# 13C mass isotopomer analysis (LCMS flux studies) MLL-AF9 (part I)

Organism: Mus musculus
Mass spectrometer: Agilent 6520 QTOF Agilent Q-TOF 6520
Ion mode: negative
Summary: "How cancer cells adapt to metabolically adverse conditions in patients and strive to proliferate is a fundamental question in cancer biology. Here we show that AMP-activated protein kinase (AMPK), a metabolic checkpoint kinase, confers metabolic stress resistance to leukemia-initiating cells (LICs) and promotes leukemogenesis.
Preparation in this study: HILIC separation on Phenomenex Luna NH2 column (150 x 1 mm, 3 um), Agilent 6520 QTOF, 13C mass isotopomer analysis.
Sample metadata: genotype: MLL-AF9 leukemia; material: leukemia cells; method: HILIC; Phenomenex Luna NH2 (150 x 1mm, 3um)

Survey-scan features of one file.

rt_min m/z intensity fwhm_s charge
2.10 365.245 1.5e5 30 1
2.10 527.316 1.3e4 14 1
2.10 641.572 9.0e3 23 -
2.11 393.276 4.4e6 16 1
2.11 627.477 5.2e4 10 1
2.11 842.635 9.9e3 14 -
2.11 379.263 6.1e3 15 -
2.11 634.548 6.1e3 8 -
2.13 587.320 1.5e4 15 1
2.13 402.314 8.0e3 17 -
2.15 653.493 2.2e4 9 1
2.15 663.533 1.5e4 17 -
2.15 665.540 7.2e3 15 -
2.16 634.560 5.8e3 6 -
2.18 473.382 2.0e4 15 1
2.18 715.433 6.3e3 8 1
2.20 684.600 1.9e5 20 1
2.20 682.590 1.8e5 19 1
2.20 421.308 8.6e4 16 1
2.20 655.504 4.6e4 13 -
2.20 643.593 9.4e3 20 -
2.20 689.564 9.3e3 11 -
2.21 449.338 9.8e4 12 1
2.25 660.562 4.4e4 18 -
2.25 635.486 1.0e4 9 1
2.25 644.591 8.2e3 20 -
2.25 691.564 7.8e3 16 -
2.26 677.547 7.6e4 16 1
2.26 658.583 7.4e4 18 -
2.26 661.543 4.3e4 16 1
2.26 955.971 2.8e4 15 1
2.26 688.609 1.3e4 20 -
2.26 996.011 1.0e4 18 1
2.26 119.035 7.2e3 13 -
2.26 614.560 7.2e3 16 -
2.26 710.614 6.0e3 6 -
2.28 441.131 2.8e5 7 1
2.28 659.548 1.0e5 17 -
2.28 656.570 6.3e4 18 -
2.28 668.607 5.5e4 17 1
